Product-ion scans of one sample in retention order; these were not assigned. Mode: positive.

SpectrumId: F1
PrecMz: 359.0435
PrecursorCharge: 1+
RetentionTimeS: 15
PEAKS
62.982,7
96.922,12
98.919,5
112.896,18
114.893,14
116.891,2
132.003,8
134.019,4
138.053,5
146.019,3
160.034,2
175.045,2
178.009,1
189.061,2
199.991,18
200.994,1
204.024,13
205.027,1
226.006,3
228.021,1
241.017,1
243.033,2
255.032,8
257.048,7
269.048,48
270.051,5
271.064,2
283.026,2
287.058,16
288.061,2
301.037,12
302.040,1
313.037,2
315.053,4
341.032,1
359.043,100

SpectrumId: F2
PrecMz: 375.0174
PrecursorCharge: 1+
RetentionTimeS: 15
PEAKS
80.948,11
82.945,5
96.922,3
98.920,1
112.896,36
114.893,24
116.891,3
122.925,1
140.904,2
191.042,1
196.867,1
198.862,2
200.862,1
215.968,1
220.002,1
258.821,1
273.026,1
285.021,9
286.029,1
303.032,7
317.017,1
329.016,1
357.014,1
375.017,100

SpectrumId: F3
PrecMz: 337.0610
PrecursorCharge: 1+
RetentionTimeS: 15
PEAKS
62.982,3
72.081,1
80.948,4
82.945,3
90.977,1
96.922,46
98.919,1
103.984,1
112.895,2
132.003,15
134.019,1
138.053,6
146.019,4
160.034,3
164.029,3
174.014,1
175.045,8
178.009,5
182.042,1
189.061,1
203.077,14
204.024,26
204.078,1
205.028,2
217.056,6
221.052,1
221.087,5
222.868,1
233.051,5
235.066,2
247.066,7
261.045,3
279.055,16
280.059,2
293.071,1
337.061,100

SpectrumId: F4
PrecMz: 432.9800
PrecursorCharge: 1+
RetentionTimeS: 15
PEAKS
80.948,5
82.945,2
96.922,6
98.919,2
112.896,44
114.893,25
116.891,2
199.991,1
215.965,3
238.841,1
240.838,1
269.048,2
338.994,1
359.043,7
375.017,3
396.999,100
398.002,11
398.999,6

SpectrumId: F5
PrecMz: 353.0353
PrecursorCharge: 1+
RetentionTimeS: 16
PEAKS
80.948,4
82.945,2
90.976,5
96.922,13
96.957,1
98.919,17
100.917,2
112.896,59
114.893,2
116.891,1
147.977,2
154.026,1
158.964,2
161.993,1
178.024,1
180.003,1
180.905,1
191.020,2
193.983,1
219.050,4
219.998,6
233.029,3
237.061,3
249.024,1
263.040,5
295.029,4
296.032,1
309.040,1
353.035,100

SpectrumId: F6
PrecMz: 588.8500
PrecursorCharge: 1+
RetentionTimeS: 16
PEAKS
80.948,1
96.922,18
98.919,9
112.896,100
114.893,57
116.891,4
403.007,6
418.981,12
419.986,2
420.982,2
434.956,8
435.967,1
436.962,1
476.940,8
477.942,2
478.937,5
485.313,1
492.914,7
493.927,1
494.911,6
550.884,1
552.870,4
559.245,1

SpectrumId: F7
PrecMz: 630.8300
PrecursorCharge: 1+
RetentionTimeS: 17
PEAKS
80.948,2
96.922,31
98.919,15
112.896,100
114.893,40
116.892,4
132.004,1
203.079,3
204.028,6
205.029,1
233.054,1
270.801,1
279.060,3
315.079,11
316.084,5
337.061,52
338.064,46
339.067,13
390.996,1
397.004,3
403.007,27
404.016,2
418.981,24
419.989,2
420.983,1
460.966,9
462.967,5
476.940,18
477.951,4
478.938,11
485.310,1
518.934,1
520.931,2
534.898,4
536.896,7
594.856,2

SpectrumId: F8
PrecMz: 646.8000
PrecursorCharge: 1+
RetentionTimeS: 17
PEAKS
96.922,16
98.919,7
112.896,100
114.893,49
116.891,5
315.086,2
353.035,36
354.038,30
355.035,33
356.037,4
403.007,5
404.014,1
412.979,2
418.981,10
434.955,5
460.976,2
476.939,7
477.950,1
478.938,4
492.913,4
494.913,4
536.906,2
552.882,3

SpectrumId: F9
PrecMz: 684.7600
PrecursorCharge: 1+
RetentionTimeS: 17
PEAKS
96.922,13
98.919,5
112.896,100
114.893,50
116.891,5
315.079,20
316.087,3
331.054,5
353.040,2
390.990,7
391.995,9
392.989,16
393.999,2
403.010,2
418.982,6
434.954,4
476.949,3
492.924,2

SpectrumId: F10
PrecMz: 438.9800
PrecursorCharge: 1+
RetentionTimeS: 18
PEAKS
62.982,3
80.948,3
112.896,4
114.893,2
171.996,1
199.991,5
255.032,2
323.020,1
335.020,1
381.025,13
382.027,1
403.007,100
404.010,11
405.012,1

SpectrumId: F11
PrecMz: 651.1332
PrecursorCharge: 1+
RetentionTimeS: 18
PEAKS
112.896,1
182.042,3
199.991,2
204.024,2
257.074,2
269.048,7
287.058,3
301.037,1
315.079,100
316.082,13
317.084,2
337.061,1
359.043,45
360.047,6

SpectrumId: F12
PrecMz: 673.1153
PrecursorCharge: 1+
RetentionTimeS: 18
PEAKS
112.896,3
114.893,2
132.003,3
138.053,2
175.045,1
178.009,1
182.042,2
199.991,8
203.077,4
204.024,10
217.056,2
221.087,3
233.051,2
247.066,3
255.032,2
269.047,1
279.056,5
315.079,57
316.082,7
317.084,1
323.019,2
337.061,100
338.064,13
339.066,2
353.032,1
359.044,4
381.025,36
382.028,5
673.116,5

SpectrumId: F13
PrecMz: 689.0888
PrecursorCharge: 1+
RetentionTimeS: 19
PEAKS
112.896,3
114.893,1
219.050,2
219.998,2
237.061,1
263.040,2
295.028,2
315.079,37
316.082,4
331.053,7
337.061,8
338.065,1
353.035,100
354.038,13
355.034,7
375.017,2
396.999,24
398.003,3
399.000,1
689.094,3

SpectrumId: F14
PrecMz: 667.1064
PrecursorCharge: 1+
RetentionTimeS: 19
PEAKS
112.896,1
285.021,3
303.032,2
315.079,42
316.082,5
331.053,22
332.057,3
353.035,4
375.017,100
376.020,13
377.017,6

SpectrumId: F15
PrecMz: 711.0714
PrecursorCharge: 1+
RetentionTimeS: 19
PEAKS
112.896,7
114.894,3
182.043,4
204.027,3
219.053,1
220.002,3
237.065,1
263.044,3
269.051,1
285.022,5
295.034,1
303.037,3
315.026,3
315.044,5
315.079,100
316.082,14
317.089,3
331.053,18
332.059,2
333.060,2
337.061,19
338.067,2
352.994,3
353.035,69
354.039,6
355.036,6
359.043,11
375.017,68
376.020,8
377.024,3
418.981,6
485.311,1
711.071,10

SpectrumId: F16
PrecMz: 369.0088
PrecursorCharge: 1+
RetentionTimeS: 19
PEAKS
94.931,1
112.897,1
135.004,1
154.026,3
163.951,2
165.969,1
177.968,1
195.978,2
206.996,2
209.957,3
235.024,5
235.972,11
236.978,1
237.973,1
249.005,1
253.035,3
264.999,1
279.014,4
280.020,1
292.998,1
307.010,1
311.003,6
324.006,1
325.018,1
369.009,100

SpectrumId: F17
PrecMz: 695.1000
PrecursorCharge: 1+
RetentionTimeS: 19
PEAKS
112.897,4
114.894,2
132.004,1
134.020,1
138.054,5
146.020,2
160.036,1
175.047,1
182.044,3
199.991,9
203.079,2
204.024,13
221.089,1
247.069,1
255.035,3
257.051,3
269.021,2
269.048,23
279.060,6
287.063,10
293.072,1
301.042,5
315.047,4
315.079,82
316.088,6
329.103,1
331.053,21
337.061,56
338.063,8
359.043,100
360.046,10
381.031,4
403.007,25
404.016,4
610.136,1
695.095,14

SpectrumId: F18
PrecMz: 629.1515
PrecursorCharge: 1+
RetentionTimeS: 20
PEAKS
132.003,2
138.053,1
175.045,1
203.077,3
204.024,7
217.055,1
221.087,2
233.051,1
247.066,2
279.055,3
315.079,13
316.082,2
337.061,100
338.064,13
339.067,1

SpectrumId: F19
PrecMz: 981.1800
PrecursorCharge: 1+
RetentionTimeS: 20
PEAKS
182.044,1
219.052,1
220.001,1
263.042,1
295.032,1
315.027,3
315.079,76
316.082,8
331.053,23
332.062,3
337.061,9
352.974,3
352.994,4
353.035,100
354.039,11
355.035,5
375.020,1
396.999,25
398.010,3
689.088,11
690.106,3

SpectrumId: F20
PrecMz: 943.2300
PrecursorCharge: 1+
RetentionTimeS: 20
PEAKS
269.047,2
287.058,2
315.079,100
316.082,12
317.084,2
331.052,1
359.043,42
360.047,5
651.133,4

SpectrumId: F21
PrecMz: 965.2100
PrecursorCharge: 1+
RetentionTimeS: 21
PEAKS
160.061,1
199.993,3
203.080,1
204.025,6
247.070,3
279.060,3
315.079,82
316.082,9
317.088,1
331.052,7
337.004,3
337.061,100
338.064,13
339.069,2
353.038,1
359.050,4
381.025,34
382.035,5
383.037,1
673.116,15
674.134,4

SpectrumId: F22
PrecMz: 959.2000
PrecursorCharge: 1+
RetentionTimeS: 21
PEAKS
315.079,55
316.082,6
331.017,1
331.053,30
332.062,2
353.042,3
374.950,3
375.017,100
376.020,13
377.017,4
667.102,5

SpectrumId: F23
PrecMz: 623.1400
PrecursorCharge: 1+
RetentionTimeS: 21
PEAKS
56.966,1
125.109,1
181.067,2
199.076,3
217.090,1
225.054,11
231.068,1
243.065,17
244.072,1
261.075,4
269.044,8
287.025,2
287.054,33
288.057,3
305.065,14
306.067,2
331.046,100
332.049,13
333.051,4
349.056,4

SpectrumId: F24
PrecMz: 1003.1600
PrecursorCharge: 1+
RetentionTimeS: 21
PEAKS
67.042,2
315.043,8
315.078,100
316.087,9
331.053,32
337.061,21
353.035,34
354.042,4
359.050,4
375.017,40
376.028,3
601.640,2
711.087,14

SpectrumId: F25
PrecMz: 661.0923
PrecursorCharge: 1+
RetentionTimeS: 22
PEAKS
112.896,1
182.045,3
257.077,2
315.027,3
315.044,5
315.079,100
316.082,20
317.084,5
331.058,3
369.007,69
370.010,8
371.007,7

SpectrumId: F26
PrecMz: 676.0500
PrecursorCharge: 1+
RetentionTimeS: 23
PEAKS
54.912,1
58.066,2
132.067,8
160.060,26
161.066,2
241.004,1
293.097,14
315.084,10
331.053,100
332.057,13
333.057,3
337.063,5
339.978,2
364.388,2
632.500,2
661.652,2

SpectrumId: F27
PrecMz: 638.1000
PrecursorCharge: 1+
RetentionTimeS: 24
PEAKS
74.061,1
88.040,1
114.056,3
132.065,35
133.070,1
160.060,100
161.064,8
247.096,3
293.066,3
293.097,64
294.100,8
347.017,1

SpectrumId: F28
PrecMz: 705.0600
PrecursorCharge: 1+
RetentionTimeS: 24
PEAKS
103.995,6
112.897,11
117.027,6
153.025,5
192.786,5
280.841,7
315.079,100
316.087,12
331.059,21
337.060,38
353.035,79
354.041,11
369.013,11
412.972,68
481.055,6
549.425,6
644.444,6

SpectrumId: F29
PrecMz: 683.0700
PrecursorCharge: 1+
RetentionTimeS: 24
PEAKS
112.896,3
128.056,1
274.010,1
315.079,100
316.082,18
317.090,6
331.058,6
353.040,2
390.988,50
391.997,5
392.995,2
526.152,1
536.907,1
612.102,1

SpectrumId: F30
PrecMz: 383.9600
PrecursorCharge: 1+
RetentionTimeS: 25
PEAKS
104.915,4
112.896,9
113.108,7
115.880,4
135.129,5
210.052,8
267.956,10
280.962,41
315.376,5
339.975,100
340.981,8

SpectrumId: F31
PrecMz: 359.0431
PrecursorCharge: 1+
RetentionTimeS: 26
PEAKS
62.982,8
96.922,1
112.897,1
132.003,6
134.020,3
138.053,4
146.021,3
160.036,2
175.047,1
189.063,1
199.991,17
204.024,13
205.030,1
226.009,3
243.036,2
255.032,6
257.047,6
258.053,1
263.052,2
269.022,3
269.048,44
270.052,5
271.067,2
283.032,2
287.058,16
288.065,2
289.031,3
301.037,11
302.043,1
313.043,2
315.019,1
315.058,4
323.024,1
339.041,1
341.036,2
359.043,100

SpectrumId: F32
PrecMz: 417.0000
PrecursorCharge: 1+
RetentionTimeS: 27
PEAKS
62.982,3
80.952,2
96.922,3
114.894,3
199.991,35
255.036,12
269.051,3
321.010,2
323.023,3
324.688,2
333.082,2
337.038,4
359.048,9
381.026,100
382.036,8

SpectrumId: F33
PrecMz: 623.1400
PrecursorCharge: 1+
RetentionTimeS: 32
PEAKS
59.088,3
225.056,7
243.068,23
257.076,7
261.078,5
287.053,40
305.069,14
331.044,100
332.052,13
404.812,4

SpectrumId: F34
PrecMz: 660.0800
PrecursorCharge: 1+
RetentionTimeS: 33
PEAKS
115.156,2
237.209,2
297.816,2
302.812,2
305.791,2
315.079,100
316.088,13
355.133,2
369.008,10
567.250,2
581.038,2

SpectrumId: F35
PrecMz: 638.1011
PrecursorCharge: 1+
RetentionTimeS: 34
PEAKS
76.021,1
102.056,2
114.056,2
132.065,34
160.060,100
161.064,10
247.094,2
293.097,59
294.105,9
347.024,2
348.362,1
400.081,1
432.338,1
530.308,1
532.555,2

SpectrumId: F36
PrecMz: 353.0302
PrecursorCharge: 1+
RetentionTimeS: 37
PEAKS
50.901,2
69.904,2
96.958,10
134.999,11
141.999,3
164.850,2
167.996,2
183.991,4
186.007,5
197.080,10
215.087,20
249.037,4
251.012,9
265.051,12
267.046,26
281.044,2
285.059,9
293.028,4
309.035,15
311.036,24
337.019,14
353.030,100

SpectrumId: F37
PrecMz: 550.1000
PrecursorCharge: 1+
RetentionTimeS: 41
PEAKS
112.100,8
123.982,2
144.082,2
146.060,15
164.042,2
188.071,100
189.076,12
205.097,35
206.102,3
302.024,9
346.015,8

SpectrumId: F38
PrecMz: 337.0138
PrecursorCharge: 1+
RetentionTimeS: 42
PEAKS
56.050,3
70.066,4
116.968,15
123.952,5
127.983,5
132.005,19
141.999,18
143.018,4
146.021,6
153.999,4
156.014,5
170.030,4
175.047,4
178.012,4
195.026,7
197.077,45
198.080,8
203.079,21
204.024,32
215.087,100
216.091,6
217.058,5
217.086,5
221.089,6
223.059,4
247.068,4
249.038,13
267.045,81
268.051,17
269.047,6
279.055,26
285.058,6
293.025,12
311.034,40
312.041,7
317.060,15

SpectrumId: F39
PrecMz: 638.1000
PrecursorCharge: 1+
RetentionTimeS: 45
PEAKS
132.067,28
160.060,100
161.065,6
169.158,5
267.071,4
269.206,5
293.097,75
294.108,4

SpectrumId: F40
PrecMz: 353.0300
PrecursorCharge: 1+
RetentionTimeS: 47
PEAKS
96.958,8
123.983,7
134.999,10
183.991,5
197.079,22
215.090,26
215.988,5
251.011,19
263.044,5
265.050,9
267.045,48
269.045,5
293.027,8
309.043,18
310.043,9
311.035,40
337.018,9
353.028,100

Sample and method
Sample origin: Homo sapiens
Instrument: Q Exactive
Preparation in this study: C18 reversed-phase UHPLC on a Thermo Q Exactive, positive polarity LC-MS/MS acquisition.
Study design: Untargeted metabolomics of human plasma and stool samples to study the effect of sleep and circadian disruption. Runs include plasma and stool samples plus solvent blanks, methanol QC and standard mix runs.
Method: C18 RP-UHPLC, positive mode, Q Exactive
Material: blood plasma
Data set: ONR HumanStudy
